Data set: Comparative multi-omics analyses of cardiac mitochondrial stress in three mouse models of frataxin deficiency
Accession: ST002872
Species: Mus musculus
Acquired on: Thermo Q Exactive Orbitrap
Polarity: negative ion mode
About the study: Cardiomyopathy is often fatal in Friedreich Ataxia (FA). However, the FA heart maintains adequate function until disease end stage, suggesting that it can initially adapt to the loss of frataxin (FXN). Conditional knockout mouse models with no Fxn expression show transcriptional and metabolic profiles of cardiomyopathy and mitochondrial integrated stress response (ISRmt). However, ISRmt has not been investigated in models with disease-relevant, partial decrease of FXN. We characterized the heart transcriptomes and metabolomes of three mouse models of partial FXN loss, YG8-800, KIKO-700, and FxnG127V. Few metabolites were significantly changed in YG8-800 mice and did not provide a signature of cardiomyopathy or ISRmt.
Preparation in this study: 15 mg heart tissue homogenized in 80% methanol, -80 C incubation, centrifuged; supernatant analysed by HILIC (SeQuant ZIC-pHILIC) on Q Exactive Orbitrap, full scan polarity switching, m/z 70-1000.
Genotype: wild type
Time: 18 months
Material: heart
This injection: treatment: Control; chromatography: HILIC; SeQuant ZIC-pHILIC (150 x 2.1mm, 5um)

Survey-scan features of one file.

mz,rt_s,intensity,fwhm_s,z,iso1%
414.119,660,2.5e4,7,-,-
256.013,661,2.9e5,9,-,-
254.882,661,1.5e5,9,-,-
252.884,661,1.4e5,9,-,-
837.197,661,1.1e5,7,1,40
175.086,661,1.1e5,9,-,-
390.981,661,9.0e4,9,-,-
164.035,661,6.2e4,57,-,-
250.093,661,6.1e4,17,-,-
134.865,661,4.6e4,7,-,-
183.963,661,3.3e4,5,-,-
202.072,661,3.1e4,6,-,-
149.988,661,2.9e4,11,-,-
155.010,661,2.8e4,11,-,-
185.045,661,2.3e4,13,-,-
349.184,663,2.0e5,7,-,-
232.047,663,2.0e5,7,-,-
330.131,663,6.5e4,17,-,-
234.044,663,5.8e4,5,-,-
157.062,663,5.6e4,15,-,-
391.021,663,4.4e4,74,-,-
200.056,663,3.7e4,18,-,-
235.954,663,3.4e4,5,-,-
272.944,663,2.9e4,5,-,-
406.011,664,1.2e5,6,-,-
268.050,664,8.6e4,12,-,-
493.052,664,5.5e4,9,-,-
557.143,664,4.2e4,15,-,-
272.065,664,3.8e4,6,-,-
194.906,665,1.8e5,10,-,-
502.011,665,1.0e5,12,-,-
281.027,665,9.9e4,9,-,-
654.177,665,3.4e4,5,-,-
195.906,665,3.2e4,7,-,-
275.088,665,3.1e4,6,-,-
364.985,665,3.1e4,9,-,-
406.023,665,2.9e4,12,-,-
272.045,666,2.8e5,16,-,-
715.101,666,2.6e5,12,1,25
688.172,666,1.0e5,15,1,33
356.104,666,8.9e4,18,-,-
543.133,666,7.7e4,6,-,-
520.021,666,6.0e4,9,-,-
256.091,666,5.8e4,6,-,-
119.030,666,2.9e4,13,-,-
204.034,666,2.3e4,9,-,-
168.005,667,1.8e5,5,-,-
164.994,667,3.1e4,30,-,-
753.085,669,9.0e4,11,-,-
167.035,669,4.4e4,35,-,-
155.071,669,4.1e4,38,-,-
119.039,669,3.4e4,7,-,-
980.186,669,3.3e4,8,-,-
207.008,669,3.2e4,23,-,-
116.043,669,2.3e4,7,-,-
256.236,669,2.2e4,18,-,-
445.981,670,1.5e5,11,1,17
556.093,670,1.3e5,10,1,15
77.016,670,1.2e5,10,-,-
179.045,670,5.6e4,57,-,-
443.039,670,3.3e4,8,-,-
177.048,670,2.7e4,26,-,-
134.036,670,2.6e4,27,-,-
655.105,670,2.6e4,12,-,-
172.025,670,2.5e4,29,-,-
508.072,670,2.5e4,6,-,-
73.794,670,2.4e4,6,-,-
420.549,671,2.0e5,12,-,-
299.038,671,1.7e5,15,-,-
86.516,671,1.0e5,11,-,-
78.958,671,9.5e4,10,-,-
332.045,671,7.3e4,16,-,-
78.957,671,6.3e4,10,-,-
179.997,671,5.4e4,21,-,-
77.015,671,5.0e4,10,-,-
168.030,671,4.9e4,47,-,-
205.072,671,3.3e4,26,-,-
182.009,671,3.2e4,26,-,-
244.059,671,2.5e4,7,-,-
401.057,671,2.4e4,10,-,-
77.128,671,2.3e4,7,-,-
876.185,672,1.9e5,8,1,43
444.033,672,1.1e5,13,-,-
341.109,672,1.1e5,16,-,-
218.035,672,1.1e5,10,-,-
154.087,672,8.6e4,450,-,-
249.055,672,6.3e4,11,-,-
898.166,672,5.2e4,11,-,-
401.130,672,4.9e4,20,-,-
368.038,672,4.5e4,12,-,-
228.064,672,4.5e4,11,-,-
542.113,672,4.2e4,10,-,-
165.067,672,2.4e4,18,-,-
127.004,674,6.3e4,15,-,-
302.055,674,6.1e4,11,-,-
122.985,674,5.5e4,7,-,-
361.067,674,4.3e4,19,-,-
712.188,674,4.0e4,6,-,-
469.126,674,3.6e4,5,-,-
117.039,674,2.8e4,16,-,-
510.061,674,2.5e4,12,-,-
611.124,675,6.7e4,10,-,-
421.051,675,4.7e4,15,-,-
425.146,675,4.4e4,7,-,-
220.032,675,4.1e4,10,-,-
324.084,675,3.7e4,10,-,-
177.032,675,2.6e4,19,-,-
284.045,675,2.3e4,12,-,-
533.136,675,2.3e4,16,-,-
169.050,675,2.2e4,23,-,-
842.107,675,2.2e4,7,-,-
144.992,675,2.2e4,16,-,-
307.067,676,1.6e5,7,-,-
671.157,676,7.9e4,10,-,-
836.205,676,7.0e4,9,-,-
78.959,676,4.8e4,13,-,-
203.067,676,2.2e4,5,-,-
593.144,677,1.0e5,9,-,-
202.026,677,3.9e4,18,-,-
418.092,677,3.4e4,12,-,-
334.126,677,3.4e4,7,-,-
72.574,677,3.3e4,9,-,-
271.105,677,2.6e4,22,-,-
205.035,677,2.2e4,18,-,-
126.031,678,2.5e5,213,-,-
191.056,678,1.8e5,28,-,-
243.098,678,1.3e5,10,-,-
489.143,678,1.1e5,10,-,-
159.066,678,9.6e4,13,-,-
285.022,678,6.7e4,9,-,-
511.124,678,4.0e4,6,-,-
150.056,678,2.7e4,26,-,-
364.985,678,2.3e4,9,-,-
129.970,678,2.3e4,12,-,-
109.000,678,2.3e4,26,-,-
294.029,678,2.2e4,15,-,-
498.103,680,1.7e5,11,-,-
675.121,680,1.3e5,11,-,-
297.022,680,1.2e5,13,-,-
110.008,680,9.1e4,172,-,-
403.060,680,4.5e4,15,-,-
297.076,680,3.9e4,10,-,-
208.934,680,3.7e4,9,-,-
350.040,680,3.5e4,6,-,-
149.988,680,3.1e4,23,-,-
203.056,680,2.8e4,15,-,-
138.056,680,2.8e4,28,-,-
137.003,680,2.3e4,18,-,-
114.936,681,1.2e5,30,-,-
123.902,681,9.5e4,48,-,-
278.034,681,6.9e4,12,-,-
116.934,681,6.6e4,32,-,-
150.992,681,6.0e4,35,-,-
796.226,681,4.8e4,9,-,-
226.996,681,4.7e4,9,-,-
150.001,681,4.6e4,38,-,-
165.030,681,3.9e4,48,-,-
125.900,681,3.7e4,23,-,-
241.012,681,3.6e4,12,-,-
195.906,681,2.5e4,10,-,-
155.010,681,2.3e4,11,-,-
125.045,681,2.2e4,18,-,-
268.086,682,8.7e4,11,-,-
76.521,682,8.4e4,12,-,-
151.051,682,5.5e4,61,-,-
982.204,682,4.5e4,7,-,-
116.929,682,4.1e4,27,-,-
516.117,682,4.1e4,10,-,-
300.029,682,3.3e4,11,-,-
964.207,682,2.4e4,6,-,-
272.089,683,1.9e5,13,-,-
631.177,683,1.4e5,9,1,29
657.125,683,1.0e5,8,-,-
423.030,683,9.4e4,21,-,-
406.002,683,6.1e4,10,-,-
309.039,683,4.8e4,16,-,-
404.054,683,4.8e4,11,-,-
942.225,683,3.9e4,5,-,-
149.024,683,3.8e4,26,-,-
517.164,683,3.6e4,8,-,-
157.025,683,3.1e4,17,-,-
175.061,683,3.1e4,11,-,-
488.162,683,2.5e4,7,-,-
131.091,683,2.5e4,22,-,-
177.033,683,2.5e4,10,-,-
176.035,683,2.4e4,26,-,-
321.087,685,2.4e5,19,1,13
304.061,685,1.8e5,18,-,-
338.066,685,1.7e5,22,-,-
302.045,685,7.6e4,14,-,-
288.065,685,6.2e4,31,-,-
320.056,685,4.9e4,13,-,-
344.032,685,4.3e4,12,-,-
250.031,685,3.9e4,7,-,-
354.061,685,3.6e4,13,-,-
254.078,685,2.4e4,11,-,-
181.062,685,2.4e4,13,-,-
679.106,685,2.4e4,11,-,-
356.059,686,1.6e5,11,-,-
377.002,686,7.1e4,10,-,-
